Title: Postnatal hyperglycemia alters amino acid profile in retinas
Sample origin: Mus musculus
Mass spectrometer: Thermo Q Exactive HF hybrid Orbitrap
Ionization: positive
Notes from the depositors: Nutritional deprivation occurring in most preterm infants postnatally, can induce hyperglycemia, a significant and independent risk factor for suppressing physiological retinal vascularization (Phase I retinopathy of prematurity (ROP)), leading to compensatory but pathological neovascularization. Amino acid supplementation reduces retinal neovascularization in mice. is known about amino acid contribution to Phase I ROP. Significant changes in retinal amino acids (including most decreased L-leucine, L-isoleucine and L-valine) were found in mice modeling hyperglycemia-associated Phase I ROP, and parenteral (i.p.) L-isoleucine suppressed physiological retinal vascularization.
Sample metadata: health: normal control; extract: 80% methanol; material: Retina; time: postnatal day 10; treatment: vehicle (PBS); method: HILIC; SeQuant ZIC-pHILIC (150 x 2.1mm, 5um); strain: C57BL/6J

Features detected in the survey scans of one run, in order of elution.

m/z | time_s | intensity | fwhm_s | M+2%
78.267 | 684 | 6.0e4 | 44 | -
538.103 | 684 | 5.0e4 | 11 | -
126.099 | 685 | 2.0e5 | 24 | -
171.116 | 685 | 1.2e5 | 18 | -
683.134 | 685 | 9.1e4 | 16 | -
419.087 | 685 | 8.6e4 | 16 | -
149.999 | 685 | 8.5e4 | 14 | -
486.073 | 685 | 7.2e4 | 13 | -
358.164 | 687 | 1.7e5 | 19 | -
146.952 | 687 | 1.5e5 | 18 | -
543.174 | 687 | 1.4e5 | 11 | -
506.125 | 687 | 1.3e5 | 8 | -
85.042 | 687 | 1.2e5 | 15 | -
897.164 | 687 | 1.0e5 | 18 | -
129.871 | 687 | 7.9e4 | 18 | -
147.199 | 687 | 6.9e4 | 16 | -
419.315 | 687 | 6.6e4 | 10 | -
544.103 | 687 | 4.6e4 | 11 | -
84.031 | 689 | 4.0e5 | 20 | -
191.066 | 689 | 1.9e5 | 19 | -
146.587 | 689 | 1.2e5 | 19 | -
171.036 | 689 | 1.0e5 | 17 | -
364.268 | 689 | 6.7e4 | 25 | -
112.087 | 689 | 5.0e4 | 11 | -
434.143 | 690 | 1.6e5 | 12 | -
187.126 | 690 | 6.7e4 | 10 | -
413.089 | 692 | 1.9e5 | 16 | -
147.571 | 692 | 1.7e5 | 11 | -
114.092 | 692 | 1.5e5 | 12 | -
258.075 | 692 | 1.4e5 | 13 | -
523.104 | 693 | 4.0e5 | 10 | -
384.114 | 693 | 2.0e5 | 17 | -
648.119 | 693 | 1.6e5 | 10 | -
398.089 | 693 | 1.2e5 | 12 | -
361.182 | 695 | 3.9e5 | 11 | -
169.058 | 695 | 3.6e5 | 19 | -
216.063 | 695 | 1.5e5 | 15 | -
131.081 | 695 | 8.5e4 | 13 | -
275.070 | 695 | 6.4e4 | 7 | -
175.071 | 696 | 4.5e5 | 13 | -
146.980 | 696 | 3.1e5 | 10 | -
85.029 | 696 | 2.1e5 | 21 | -
194.048 | 696 | 1.0e5 | 16 | -
244.165 | 697 | 2.8e5 | 16 | -
87.056 | 697 | 2.1e5 | 15 | -
162.112 | 697 | 1.8e5 | 16 | -
294.129 | 697 | 1.1e5 | 9 | -
102.037 | 697 | 5.8e4 | 9 | -
148.560 | 697 | 5.3e4 | 9 | -
72.045 | 697 | 4.1e4 | 12 | -
149.057 | 699 | 4.1e5 | 14 | -
435.127 | 699 | 3.8e5 | 11 | -
98.985 | 699 | 2.7e5 | 7 | -
295.113 | 699 | 1.9e5 | 9 | -
131.034 | 699 | 1.5e5 | 15 | -
89.055 | 699 | 1.3e5 | 14 | -
434.102 | 699 | 1.1e5 | 7 | -
153.071 | 699 | 1.1e5 | 7 | -
133.088 | 699 | 8.4e4 | 9 | -
330.142 | 699 | 7.3e4 | 8 | -
309.087 | 700 | 3.3e5 | 12 | -
263.050 | 700 | 2.0e5 | 26 | -
456.084 | 700 | 1.7e5 | 12 | -
315.142 | 700 | 1.5e5 | 18 | -
155.043 | 700 | 1.4e5 | 14 | -
270.064 | 700 | 1.3e5 | 26 | -
288.118 | 700 | 1.1e5 | 15 | -
310.056 | 700 | 9.9e4 | 9 | -
184.253 | 702 | 2.2e5 | 12 | -
104.129 | 702 | 1.7e5 | 17 | -
136.064 | 702 | 1.5e5 | 12 | -
184.246 | 702 | 1.3e5 | 16 | -
183.388 | 702 | 1.3e5 | 20 | -
147.996 | 702 | 1.2e5 | 12 | -
226.191 | 702 | 1.1e5 | 41 | -
230.140 | 702 | 9.9e4 | 166 | -
184.299 | 702 | 9.3e4 | 12 | -
100.529 | 702 | 6.8e4 | 21 | -
331.069 | 704 | 3.8e5 | 12 | -
166.026 | 704 | 3.0e5 | 19 | -
104.107 | 704 | 2.9e5 | 14 | -
514.136 | 704 | 2.1e5 | 12 | -
471.141 | 704 | 1.9e5 | 11 | -
104.128 | 704 | 1.8e5 | 20 | -
339.108 | 704 | 1.6e5 | 12 | -
104.032 | 704 | 1.4e5 | 20 | -
264.047 | 704 | 1.3e5 | 29 | -
184.375 | 704 | 1.2e5 | 14 | -
183.771 | 704 | 1.1e5 | 14 | -
84.059 | 704 | 1.1e5 | 12 | -
184.761 | 704 | 1.1e5 | 20 | -
628.306 | 704 | 9.4e4 | 31 | -
339.142 | 704 | 9.3e4 | 14 | -
492.153 | 704 | 8.4e4 | 9 | -
105.094 | 704 | 7.5e4 | 15 | -
88.065 | 704 | 7.0e4 | 15 | -
68.050 | 705 | 3.1e5 | 20 | -
381.103 | 705 | 2.3e5 | 11 | -
249.108 | 705 | 2.1e5 | 12 | -
185.121 | 705 | 2.0e5 | 23 | -
331.126 | 705 | 1.9e5 | 11 | -
184.766 | 705 | 1.9e5 | 20 | -
183.384 | 705 | 1.8e5 | 20 | -
140.011 | 705 | 1.8e5 | 29 | -
127.087 | 705 | 1.4e5 | 17 | -
84.064 | 705 | 1.2e5 | 67 | -
428.108 | 705 | 1.2e5 | 12 | -
359.121 | 705 | 8.9e4 | 8 | -
860.580 | 705 | 7.9e4 | 14 | -
736.301 | 705 | 7.8e4 | 18 | -
129.074 | 705 | 6.5e4 | 15 | -
104.365 | 705 | 6.3e4 | 15 | -
81.053 | 705 | 4.0e4 | 14 | -
69.811 | 705 | 3.9e4 | 19 | -
550.205 | 707 | 3.3e5 | 9 | -
287.136 | 707 | 2.2e5 | 11 | -
120.102 | 707 | 2.2e5 | 12 | -
263.054 | 707 | 1.9e5 | 27 | -
183.899 | 707 | 1.4e5 | 14 | -
892.280 | 707 | 9.5e4 | 14 | -
133.841 | 707 | 6.8e4 | 35 | -
88.356 | 707 | 6.5e4 | 18 | -
115.403 | 707 | 6.3e4 | 24 | -
101.060 | 707 | 5.9e4 | 12 | -
103.779 | 707 | 5.2e4 | 11 | -
82.066 | 708 | 2.9e5 | 19 | -
353.108 | 708 | 2.9e5 | 12 | -
187.080 | 708 | 2.5e5 | 20 | -
367.263 | 708 | 1.1e5 | 17 | -
904.778 | 708 | 8.4e4 | 14 | -
353.051 | 708 | 6.7e4 | 17 | -
180.045 | 708 | 6.7e4 | 10 | -
369.143 | 710 | 4.7e5 | 12 | -
80.050 | 710 | 4.3e5 | 19 | -
204.086 | 710 | 4.1e5 | 15 | -
297.588 | 710 | 2.4e5 | 11 | -
183.893 | 710 | 2.2e5 | 12 | -
485.129 | 710 | 1.4e5 | 9 | -
184.123 | 710 | 1.3e5 | 14 | -
79.042 | 710 | 1.1e5 | 12 | -
184.033 | 710 | 9.4e4 | 11 | -
222.029 | 710 | 8.1e4 | 20 | -
145.097 | 710 | 5.1e4 | 13 | -
86.046 | 711 | 3.8e5 | 17 | -
86.075 | 711 | 3.0e5 | 22 | -
249.053 | 711 | 1.4e5 | 15 | -
87.058 | 711 | 1.0e5 | 20 | -
395.161 | 713 | 2.4e5 | 25 | -
351.109 | 713 | 9.6e4 | 14 | -
284.032 | 713 | 7.4e4 | 18 | -
470.146 | 713 | 5.2e4 | 9 | -
315.158 | 714 | 3.8e5 | 20 | -
335.114 | 714 | 2.9e5 | 11 | -
285.119 | 714 | 2.4e5 | 20 | -
134.017 | 714 | 1.7e5 | 14 | -
432.162 | 714 | 1.6e5 | 9 | -
207.058 | 714 | 1.0e5 | 15 | -
259.059 | 714 | 9.1e4 | 15 | -
100.076 | 714 | 5.4e4 | 41 | -
144.065 | 716 | 3.9e5 | 11 | -
339.092 | 716 | 2.1e5 | 11 | -
301.127 | 716 | 1.8e5 | 14 | -
361.074 | 716 | 9.3e4 | 9 | -
163.071 | 716 | 8.6e4 | 12 | -
340.028 | 716 | 6.8e4 | 13 | -
320.243 | 716 | 6.1e4 | 8 | -
356.086 | 716 | 6.0e4 | 6 | -
317.110 | 716 | 5.2e4 | 7 | -
170.040 | 716 | 4.6e4 | 9 | -
405.198 | 716 | 4.1e4 | 9 | -
116.034 | 717 | 3.8e5 | 13 | -
76.052 | 717 | 2.9e5 | 15 | -
453.220 | 717 | 1.6e5 | 7 | -
175.071 | 717 | 1.5e5 | 17 | -
178.009 | 717 | 1.4e5 | 12 | -
157.061 | 717 | 1.2e5 | 13 | -
98.061 | 717 | 1.1e5 | 15 | -
92.047 | 717 | 8.2e4 | 17 | -
190.025 | 717 | 6.1e4 | 6 | -
146.165 | 717 | 5.4e4 | 19 | -
436.074 | 717 | 5.1e4 | 10 | -
595.722 | 717 | 4.5e4 | 9 | -
180.077 | 717 | 4.4e4 | 6 | -
147.044 | 717 | 4.2e4 | 16 | -
74.024 | 719 | 4.0e5 | 15 | -
271.103 | 719 | 3.6e5 | 16 | -
114.061 | 719 | 3.5e5 | 14 | -
227.050 | 719 | 3.0e5 | 12 | -
76.028 | 719 | 2.6e5 | 9 | -
134.016 | 719 | 2.2e5 | 18 | -
156.027 | 719 | 1.2e5 | 12 | -
178.008 | 719 | 1.1e5 | 15 | -
267.082 | 719 | 5.9e4 | 7 | -
122.071 | 719 | 4.8e4 | 10 | -
160.133 | 719 | 3.5e4 | 16 | -
228.111 | 720 | 4.4e5 | 13 | -
79.044 | 720 | 3.2e5 | 11 | -
181.108 | 720 | 2.3e5 | 14 | -
438.202 | 720 | 2.2e5 | 10 | -
399.129 | 720 | 2.0e5 | 13 | -
310.113 | 720 | 1.9e5 | 14 | -
118.084 | 720 | 1.8e5 | 7 | -
195.002 | 720 | 1.5e5 | 11 | -
306.058 | 720 | 1.5e5 | 10 | -
248.112 | 720 | 1.2e5 | 12 | -
209.103 | 720 | 1.0e5 | 13 | -
364.063 | 720 | 9.5e4 | 10 | -
248.052 | 720 | 8.7e4 | 13 | -
194.084 | 720 | 8.7e4 | 136 | -
111.056 | 720 | 7.6e4 | 36 | -
77.037 | 720 | 7.5e4 | 12 | -
476.161 | 720 | 7.4e4 | 12 | -
375.198 | 720 | 7.1e4 | 16 | -
129.066 | 720 | 6.3e4 | 24 | -
152.082 | 720 | 5.8e4 | 12 | -
288.119 | 720 | 5.8e4 | 20 | -
323.144 | 720 | 5.7e4 | 15 | -
93.045 | 720 | 5.3e4 | 19 | -
301.186 | 720 | 4.6e4 | 9 | -
457.133 | 720 | 4.0e4 | 8 | -
164.082 | 720 | 3.7e4 | 12 | -
117.066 | 722 | 3.7e5 | 13 | -
106.070 | 722 | 2.8e5 | 10 | -
222.801 | 722 | 7.1e4 | 10 | -
450.018 | 722 | 7.0e4 | 15 | -
435.101 | 722 | 6.9e4 | 10 | -
442.169 | 722 | 4.5e4 | 9 | -
335.063 | 722 | 3.7e4 | 12 | -
238.045 | 723 | 3.6e5 | 12 | -
227.053 | 723 | 2.5e5 | 7 | -
76.028 | 723 | 2.5e5 | 5 | -
253.008 | 723 | 1.1e5 | 12 | -
119.058 | 723 | 1.1e5 | 12 | -
157.074 | 723 | 9.4e4 | 24 | -
278.063 | 723 | 7.1e4 | 8 | -
328.125 | 723 | 6.9e4 | 13 | -
329.148 | 723 | 6.4e4 | 10 | -
132.050 | 723 | 6.1e4 | 23 | -
172.071 | 723 | 4.5e4 | 13 | -
131.118 | 723 | 4.2e4 | 26 | -
214.099 | 723 | 4.2e4 | 28 | -
201.054 | 723 | 4.1e4 | 8 | -
418.155 | 723 | 3.7e4 | 22 | -
263.073 | 725 | 1.7e5 | 16 | -
118.038 | 725 | 1.7e5 | 12 | -
325.119 | 725 | 1.1e5 | 22 | -
107.047 | 725 | 9.2e4 | 16 | -
198.053 | 725 | 8.8e4 | 8 | -
428.179 | 725 | 8.0e4 | 14 | -
336.069 | 725 | 7.9e4 | 10 | -
220.081 | 725 | 7.1e4 | 13 | -
345.140 | 725 | 5.0e4 | 13 | -
231.064 | 725 | 4.6e4 | 16 | -
100.051 | 725 | 4.4e4 | 7 | -
172.152 | 725 | 3.7e4 | 16 | -
76.004 | 725 | 3.6e4 | 10 | -
101.035 | 725 | 3.6e4 | 13 | -
276.166 | 726 | 1.1e5 | 13 | -
219.097 | 726 | 6.6e4 | 16 | -
132.066 | 726 | 5.8e4 | 57 | -
164.085 | 726 | 5.2e4 | 38 | -
176.059 | 727 | 1.3e5 | 13 | -
214.014 | 727 | 8.8e4 | 25 | -
246.079 | 727 | 8.2e4 | 24 | -
249.108 | 727 | 6.4e4 | 16 | -
74.061 | 727 | 5.2e4 | 142 | -
306.093 | 727 | 4.6e4 | 23 | -
331.111 | 727 | 4.4e4 | 11 | -
231.026 | 727 | 4.3e4 | 10 | -
174.087 | 727 | 3.8e4 | 36 | -
109.054 | 727 | 3.7e4 | 9 | -
176.145 | 729 | 3.5e5 | 7 | -
106.070 | 729 | 3.3e5 | 10 | -
302.063 | 729 | 3.1e5 | 22 | -
284.052 | 729 | 2.1e5 | 19 | -
309.129 | 729 | 1.7e5 | 17 | -
100.022 | 729 | 1.1e5 | 17 | -
448.166 | 729 | 9.8e4 | 17 | -
258.118 | 729 | 9.4e4 | 22 | -
713.132 | 729 | 9.3e4 | 11 | -
150.014 | 729 | 9.0e4 | 14 | -
359.169 | 729 | 8.5e4 | 14 | -
407.106 | 729 | 8.2e4 | 13 | -
324.045 | 729 | 7.6e4 | 30 | -
238.092 | 729 | 7.3e4 | 18 | -
212.150 | 729 | 6.4e4 | 17 | -
325.106 | 729 | 4.8e4 | 17 | -
166.086 | 729 | 4.4e4 | 122 | -
249.063 | 729 | 4.2e4 | 17 | -
164.091 | 729 | 4.1e4 | 33 | -
101.071 | 729 | 4.1e4 | 27 | -
97.077 | 729 | 3.9e4 | 21 | -
325.043 | 730 | 3.1e5 | 13 | -
214.091 | 730 | 2.5e5 | 140 | -
318.177 | 730 | 2.0e5 | 16 | -
159.112 | 730 | 1.3e5 | 9 | -
114.055 | 730 | 1.1e5 | 17 | -
138.055 | 730 | 8.2e4 | 14 | -
459.185 | 730 | 7.7e4 | 13 | -
342.069 | 730 | 6.7e4 | 13 | -
319.090 | 730 | 6.4e4 | 14 | -
259.092 | 730 | 6.2e4 | 14 | -
187.018 | 730 | 6.1e4 | 14 | -
314.074 | 730 | 5.1e4 | 14 | -
193.032 | 730 | 4.3e4 | 14 | -
196.039 | 732 | 4.3e5 | 19 | -
158.154 | 732 | 3.8e5 | 25 | -
112.051 | 732 | 3.7e5 | 15 | -
378.071 | 732 | 1.8e5 | 13 | -
277.116 | 732 | 1.4e5 | 13 | -
511.096 | 732 | 1.3e5 | 15 | -
252.107 | 732 | 1.1e5 | 17 | -
395.109 | 732 | 6.6e4 | 14 | -
487.154 | 732 | 6.0e4 | 9 | -
451.214 | 732 | 6.0e4 | 11 | -
430.086 | 732 | 5.6e4 | 11 | -
205.134 | 732 | 5.3e4 | 7 | -
423.078 | 732 | 5.2e4 | 9 | -
347.025 | 732 | 5.0e4 | 13 | -
264.039 | 732 | 4.7e4 | 11 | -
431.072 | 732 | 4.7e4 | 13 | -
213.040 | 732 | 4.6e4 | 10 | -
150.034 | 732 | 4.2e4 | 17 | -
176.187 | 732 | 3.7e4 | 17 | -
96.045 | 732 | 3.5e4 | 27 | -
625.116 | 733 | 3.3e5 | 14 | -
200.103 | 733 | 1.4e5 | 12 | -
275.052 | 733 | 1.3e5 | 14 | -
124.087 | 733 | 1.2e5 | 187 | -
160.073 | 733 | 7.6e4 | 18 | -
432.220 | 733 | 7.0e4 | 15 | -
422.035 | 733 | 6.4e4 | 13 | -
360.060 | 733 | 5.5e4 | 13 | -
387.138 | 733 | 5.2e4 | 8 | -
130.098 | 733 | 5.2e4 | 11 | -
164.055 | 733 | 5.1e4 | 14 | -
213.087 | 733 | 4.1e4 | 9 | -
676.353 | 733 | 4.0e4 | 15 | -
206.079 | 733 | 3.8e4 | 14 | -
177.100 | 735 | 4.2e5 | 14 | -
204.086 | 735 | 2.8e5 | 17 | -
351.198 | 735 | 2.8e5 | 11 | -
234.025 | 735 | 1.8e5 | 14 | -
70.066 | 735 | 1.6e5 | 17 | -
115.087 | 735 | 1.4e5 | 15 | -
188.055 | 735 | 1.3e5 | 15 | -
248.160 | 735 | 1.0e5 | 19 | -
276.203 | 735 | 9.0e4 | 4 | -
387.190 | 735 | 6.8e4 | 17 | -
290.020 | 735 | 5.6e4 | 15 | -
216.014 | 735 | 5.3e4 | 15 | -
205.136 | 735 | 5.2e4 | 5 | -
156.113 | 735 | 4.7e4 | 5 | -
168.065 | 735 | 4.5e4 | 17 | -
192.081 | 735 | 4.3e4 | 5 | -
320.082 | 735 | 3.9e4 | 14 | -
227.063 | 736 | 1.7e5 | 15 | -
630.071 | 736 | 1.4e5 | 18 | -
159.040 | 736 | 1.4e5 | 12 | -
276.035 | 736 | 1.3e5 | 9 | -
186.078 | 736 | 1.3e5 | 15 | -
133.097 | 736 | 1.2e5 | 15 | -
142.050 | 736 | 8.2e4 | 11 | -
319.119 | 736 | 7.8e4 | 24 | -
299.104 | 736 | 7.2e4 | 18 | -
332.192 | 736 | 6.1e4 | 17 | -
191.984 | 736 | 6.0e4 | 9 | -
158.092 | 736 | 5.3e4 | 15 | -
652.053 | 736 | 5.0e4 | 19 | -
482.198 | 736 | 3.8e4 | 13 | -
443.134 | 737 | 6.0e4 | 19 | -
214.058 | 737 | 4.6e4 | 18 | -
615.155 | 739 | 2.7e5 | 15 | -
324.059 | 739 | 2.0e5 | 16 | -
305.145 | 739 | 1.6e5 | 14 | -
292.102 | 739 | 5.9e4 | 14 | -
664.172 | 739 | 5.8e4 | 17 | -
216.613 | 739 | 4.3e4 | 8 | -
239.031 | 740 | 8.9e4 | 12 | -
250.093 | 741 | 8.5e4 | 28 | -
257.042 | 741 | 6.0e4 | 12 | -
637.137 | 741 | 5.8e4 | 11 | -
274.092 | 741 | 4.0e4 | 15 | -
336.140 | 742 | 2.0e5 | 14 | -
260.053 | 742 | 1.5e5 | 14 | -
297.034 | 742 | 4.6e4 | 16 | -
192.987 | 742 | 4.4e4 | 11 | -
188.032 | 742 | 3.8e4 | 15 | -
246.156 | 744 | 2.8e5 | 15 | -
241.129 | 744 | 2.2e5 | 12 | -
358.122 | 744 | 1.9e5 | 11 | -
171.005 | 744 | 6.6e4 | 14 | -
176.062 | 744 | 5.9e4 | 9 | -
282.034 | 744 | 3.7e4 | 11 | -
176.067 | 745 | 4.1e5 | 11 | -
218.113 | 745 | 2.0e5 | 12 | -
156.111 | 745 | 7.5e4 | 18 | -
272.171 | 745 | 7.5e4 | 35 | -
125.071 | 745 | 5.8e4 | 151 | -
325.113 | 745 | 3.9e4 | 27 | -
